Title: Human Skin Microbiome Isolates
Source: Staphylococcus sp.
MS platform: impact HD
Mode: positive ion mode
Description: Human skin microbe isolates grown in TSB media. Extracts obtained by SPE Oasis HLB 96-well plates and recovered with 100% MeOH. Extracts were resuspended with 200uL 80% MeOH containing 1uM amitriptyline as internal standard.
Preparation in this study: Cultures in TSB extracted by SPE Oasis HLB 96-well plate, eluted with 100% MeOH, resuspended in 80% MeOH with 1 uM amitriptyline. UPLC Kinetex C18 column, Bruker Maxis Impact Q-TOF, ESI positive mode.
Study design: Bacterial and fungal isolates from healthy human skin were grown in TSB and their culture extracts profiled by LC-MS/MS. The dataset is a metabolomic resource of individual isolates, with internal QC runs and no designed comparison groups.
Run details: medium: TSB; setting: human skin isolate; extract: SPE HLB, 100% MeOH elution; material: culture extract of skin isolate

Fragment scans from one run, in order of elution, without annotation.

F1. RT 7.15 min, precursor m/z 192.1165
{"mz": [79.0171,103.0220,105.0373,106.0417,135.0160], "abundance": [19,15,100,4,9]}

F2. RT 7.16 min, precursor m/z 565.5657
{"mz": [95.0525,97.0664,171.1236,281.2815,282.2651,283.2675,284.2799,299.2931,300.2986,309.3133,310.2547,310.2987,311.2980,312.3122,313.3139,327.3269,328.3368,342.1726,562.3583,563.4966,565.5593], "abundance": [3,2,2,15,98,25,10,21,2,22,3,100,18,6,3,21,3,2,2,2,6]}

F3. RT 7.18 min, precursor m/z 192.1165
{"mz": [77.0015,79.0171,91.0192,103.0219,105.0377,107.0178,124.0592,135.0150], "abundance": [8,16,7,20,100,8,3,9]}

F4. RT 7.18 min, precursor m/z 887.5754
{"mz": [194.9816,299.2412,369.2551,383.2183,631.3432,645.3472,887.5764], "abundance": [1,1,1,1,1,2,100]}

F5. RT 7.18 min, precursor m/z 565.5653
{"mz": [233.1035,281.2808,282.2648,283.2683,284.2789,299.2923,300.2909,309.3135,310.2987,311.3016,312.3074,327.3256,328.3278,565.5724], "abundance": [3,18,97,14,5,20,3,14,100,23,6,16,4,3]}

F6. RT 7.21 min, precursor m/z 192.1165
{"mz": [79.0167,91.0193,95.0151,103.0207,104.0227,105.0372,107.0162,134.0311,135.0159,151.0391], "abundance": [13,4,5,25,3,100,6,4,4,3]}

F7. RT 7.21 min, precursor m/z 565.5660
{"mz": [281.2807,282.2645,283.2682,284.2777,299.2939,300.2957,309.3154,310.2974,311.3014,312.3096,327.3239,328.3247,565.5707], "abundance": [14,97,21,6,17,5,17,100,18,5,20,4,4]}

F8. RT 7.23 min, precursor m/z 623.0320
{"mz": [125.9620,247.9158,269.9219,274.9177,287.9336,289.9296,290.9147,291.9265,309.9413,311.9348,329.9468,331.9424,333.9390,349.9564,351.9498,353.9449,373.9557,391.9675,393.9628,395.9594,411.9732,413.9716,415.9656,455.9821,457.9788,475.9904,477.9853,478.9825,540.0039,541.0052,558.0157,559.0191,623.0319], "abundance": [5,4,5,5,6,8,5,3,4,4,4,12,4,4,9,4,6,4,25,5,4,15,15,22,7,23,38,4,100,9,34,4,77]}

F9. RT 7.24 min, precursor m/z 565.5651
{"mz": [281.2807,282.2651,283.2680,284.2782,299.2926,300.2961,309.3145,310.2978,311.3011,312.3084,327.3253,328.3273], "abundance": [17,97,17,10,21,5,10,100,29,3,17,7]}

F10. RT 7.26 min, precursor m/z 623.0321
{"mz": [269.9234,287.9333,289.9299,290.9135,291.9268,309.9403,311.9361,329.9465,331.9432,333.9380,351.9496,353.9459,393.9635,413.9697,415.9655,455.9815,457.9781,475.9892,477.9851,478.9840,494.0006,540.0043,541.0076,558.0143,559.0151,623.0317], "abundance": [4,4,6,4,4,3,4,4,12,4,9,5,21,14,15,18,6,21,36,5,3,100,10,28,4,80]}

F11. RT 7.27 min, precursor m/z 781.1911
{"mz": [105.0375,122.0674,167.0309,223.0450,224.0443,225.0398,226.0323,282.0377,283.0347,284.9939,285.9972,297.0709,299.0474,300.0475,301.0457,343.0018,355.0586,356.0603,357.0570,358.0630,359.0164,360.0244,361.0170,362.0228,371.0912,372.0933,373.0876,429.0825,430.0804,431.0804,495.2621,551.3286,552.3326,607.3893,663.4550,781.1918], "abundance": [24,18,3,11,4,6,3,3,4,12,5,3,16,8,6,3,26,20,19,7,10,6,7,3,8,9,8,5,5,9,7,13,3,8,7,100]}

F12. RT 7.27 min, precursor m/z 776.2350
{"mz": [73.0079,149.0173,167.0313,194.9812,223.0439,224.0441,225.0259,226.0271,281.0373,282.0415,284.9969,285.9992,286.9978,297.0692,299.0503,300.0485,301.0440,303.0059,341.0067,342.0081,343.0055,355.0601,356.0610,357.0579,359.0180,360.0191,361.0166,362.0171,371.0927,372.0898,373.0852,415.0295,429.0815,430.0811,431.0785,445.1111], "abundance": [7,9,7,10,35,5,11,3,10,5,20,6,5,8,46,18,6,5,9,4,3,100,33,18,28,16,5,6,29,11,8,4,23,10,3,5]}

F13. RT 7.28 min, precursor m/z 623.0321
{"mz": [125.9617,269.9229,287.9334,289.9298,290.9156,291.9245,311.9366,329.9478,331.9421,351.9499,352.9323,353.9447,373.9551,391.9663,393.9627,395.9605,413.9698,415.9663,455.9810,457.9794,475.9898,477.9857,478.9821,540.0040,541.0059,558.0157,623.0312], "abundance": [4,5,5,9,4,4,4,4,14,10,4,6,5,3,28,4,15,16,23,6,24,37,4,100,10,34,80]}

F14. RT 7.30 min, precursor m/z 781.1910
{"mz": [105.0367,122.0663,223.0437,225.0261,281.0372,282.0339,284.9956,285.9940,286.9926,298.0715,299.0485,300.0519,301.0478,341.0090,355.0588,356.0580,357.0590,358.0551,359.0190,360.0215,361.0172,362.0215,371.0905,373.0880,417.0295,429.0830,431.0814,432.0791,495.2640,496.2641,551.3292,607.3903,608.3973,663.4530,779.3275,781.1886], "abundance": [29,30,12,5,6,4,11,8,7,5,15,7,7,5,22,17,24,7,13,9,11,4,9,5,4,7,10,4,11,5,17,20,4,19,4,100]}

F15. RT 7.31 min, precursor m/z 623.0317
{"mz": [125.9625,269.9217,287.9347,289.9305,290.9142,291.9245,292.9099,309.9402,311.9366,329.9471,331.9432,333.9382,351.9503,352.9346,353.9472,373.9570,393.9620,395.9579,411.9753,413.9691,415.9668,455.9821,457.9775,475.9891,477.9850,478.9859,540.0040,541.0039,558.0145,559.0176,623.0311], "abundance": [5,5,5,9,3,4,4,4,4,4,13,3,10,4,4,5,24,5,3,17,15,20,7,26,37,3,100,8,35,3,73]}

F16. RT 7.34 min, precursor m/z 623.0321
{"mz": [269.9218,289.9315,290.9134,309.9396,311.9354,331.9428,333.9391,349.9533,351.9504,352.9333,353.9466,373.9569,391.9685,393.9641,395.9591,413.9698,415.9661,455.9828,457.9795,475.9892,477.9846,478.9871,540.0032,541.0082,558.0150,623.0322], "abundance": [4,6,4,4,4,12,4,3,8,4,4,4,4,20,4,14,14,18,6,24,38,4,100,8,33,80]}

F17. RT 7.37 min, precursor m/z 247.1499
{"mz": [107.0277,120.0507,124.0571,125.0625,148.0599,149.0610,154.0472,165.0881,189.0915], "abundance": [7,10,100,4,31,2,8,5,3]}

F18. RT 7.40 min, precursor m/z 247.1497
{"mz": [83.0234,98.0275,107.0285,120.0503,124.0567,125.0616,126.0694,148.0608,149.0637,153.0391,154.0475,165.0890], "abundance": [4,3,10,5,100,7,2,24,3,3,5,10]}

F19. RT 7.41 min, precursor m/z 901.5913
{"mz": [537.4784,617.3099,645.3514,646.3433,659.3525,899.5543,901.5891], "abundance": [1,2,4,2,2,1,100]}

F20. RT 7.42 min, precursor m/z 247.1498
{"mz": [83.0242,98.0263,107.0275,120.0507,124.0574,125.0597,148.0610,149.0603,154.0484,165.0897,189.0927], "abundance": [7,4,5,12,100,5,27,5,5,7,4]}

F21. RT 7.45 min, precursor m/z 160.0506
{"mz": [77.0008,89.0045,103.0205,115.0229,116.0278,117.0264,120.0264,128.0193,130.0360,131.0423,132.0521,142.0374,143.0452,144.0261,144.0511,158.0340,160.0511], "abundance": [3,3,6,34,4,22,3,4,100,11,21,5,38,4,3,5,26]}

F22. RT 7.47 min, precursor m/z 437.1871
{"mz": [95.0155,122.0722,123.0121,435.1718,435.2178,435.2659,437.1858], "abundance": [5,5,5,10,9,7,100]}

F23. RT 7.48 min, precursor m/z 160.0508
{"mz": [103.0187,105.0369,115.0239,116.0285,117.0259,130.0364,131.0403,132.0513,133.0539,142.0367,143.0450,144.0564,158.0352,160.0502], "abundance": [4,4,21,4,9,100,14,28,5,8,31,5,4,37]}

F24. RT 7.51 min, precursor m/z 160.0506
{"mz": [115.0226,117.0258,118.0335,120.0291,130.0359,131.0393,132.0519,142.0369,143.0452,144.0265,158.0363,160.0503], "abundance": [23,21,6,5,100,6,29,7,39,3,3,37]}

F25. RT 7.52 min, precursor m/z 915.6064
{"mz": [645.3470,646.3606,673.3811,674.3777,753.5668,913.5937,915.6049], "abundance": [3,1,1,1,1,13,100]}

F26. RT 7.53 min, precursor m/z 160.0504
{"mz": [115.0235,116.0275,117.0261,120.0237,128.0223,130.0360,131.0407,132.0519,142.0376,143.0476,144.0524,158.0358,160.0497], "abundance": [18,3,13,4,3,100,8,20,8,19,5,5,32]}

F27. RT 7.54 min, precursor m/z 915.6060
{"mz": [299.2432,327.2765,552.5055,645.3495,646.3565,673.3906,913.5891,915.6067], "abundance": [1,1,1,3,1,2,16,100]}

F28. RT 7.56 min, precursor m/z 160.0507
{"mz": [91.0192,103.0217,115.0243,116.0244,117.0265,118.0327,130.0361,131.0427,132.0524,133.0540,142.0371,143.0457,144.0453,158.0352,160.0511], "abundance": [5,4,18,4,19,5,100,7,23,6,9,38,3,7,36]}

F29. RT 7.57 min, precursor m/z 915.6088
{"mz": [194.9814,284.2557,645.3435,913.5928,915.6074], "abundance": [4,2,5,31,100]}

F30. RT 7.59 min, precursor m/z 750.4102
{"mz": [579.4581,693.3568,709.3827,710.3834,711.3829,712.3879,713.3732,750.4186], "abundance": [2,5,100,42,47,18,4,3]}

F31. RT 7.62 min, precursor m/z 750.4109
{"mz": [194.9795,579.4609,709.3817,710.3845,711.3823,712.3873,713.3926], "abundance": [3,3,100,46,55,17,4]}

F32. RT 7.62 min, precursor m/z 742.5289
{"mz": [97.0669,194.9815,244.1466,255.2158,283.2487,284.2503,311.2807,312.2827,340.3094,341.3195,352.2728,368.3444,380.3028,551.5034,618.5509,622.0315,739.3477,739.4836,740.0879,740.4418,740.7420,742.5253], "abundance": [5,41,5,32,100,11,38,20,39,7,4,9,6,8,7,13,5,5,8,5,5,37]}

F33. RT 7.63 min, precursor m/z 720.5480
{"mz": [190.8774,193.1368,194.9802,255.2153,256.2217,283.2500,284.2540,311.2827,312.2916,482.3158,496.2691,497.2747,498.2815,523.4740,551.3336,551.5209,577.5227,685.4386,717.4352,717.5969,720.5425], "abundance": [10,5,58,34,14,100,20,34,6,7,6,24,12,7,9,6,6,11,15,5,12]}

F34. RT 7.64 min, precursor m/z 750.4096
{"mz": [283.2486,579.4563,693.3461,709.3825,710.3840,711.3823,712.3856,713.3848], "abundance": [3,2,2,100,48,51,24,3]}

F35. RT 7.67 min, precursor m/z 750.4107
{"mz": [194.9822,283.2533,579.4579,693.3616,709.3834,710.3867,711.3831,712.3860], "abundance": [2,2,3,2,100,49,53,25]}

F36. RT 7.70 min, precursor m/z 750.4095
{"mz": [194.9792,283.2468,579.4561,693.3531,709.3834,710.3849,711.3829,712.3842,713.3879], "abundance": [2,2,3,2,100,54,59,20,4]}

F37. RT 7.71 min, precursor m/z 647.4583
{"mz": [107.9358,147.0905,169.1101,184.8635,189.1418,194.9820,244.1130,291.1024,347.1664,348.1734,385.2192,441.2841,442.2919,537.2549,591.3921,647.4583], "abundance": [2,6,3,3,3,4,5,6,13,3,2,14,3,2,4,100]}

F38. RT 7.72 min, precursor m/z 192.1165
{"mz": [79.0174,91.0187,103.0210,105.0371,106.0407,107.0173,150.0319,151.0388], "abundance": [11,4,20,100,4,6,2,3]}

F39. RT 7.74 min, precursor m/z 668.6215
{"mz": [283.2495,284.2540,285.2516,309.2625,311.2825,312.2879,439.2016,473.2758,497.2663,513.2524,549.4917,569.3282,570.3170,629.3755,665.2937,665.3580,665.4496,668.6226], "abundance": [100,21,4,6,81,19,3,6,2,4,3,4,3,4,2,2,2,25]}

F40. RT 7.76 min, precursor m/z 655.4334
{"mz": [95.0509,169.1086,213.1446,244.1114,255.1185,255.2160,269.2332,283.2497,284.2531,297.2670,310.2018,311.2836,409.2776,443.2862,445.2673,446.2661,460.2909,461.2956,462.2941,478.3044,652.3724,655.4350], "abundance": [3,3,3,20,5,3,8,21,4,6,3,6,3,3,30,9,100,22,6,4,4,83]}
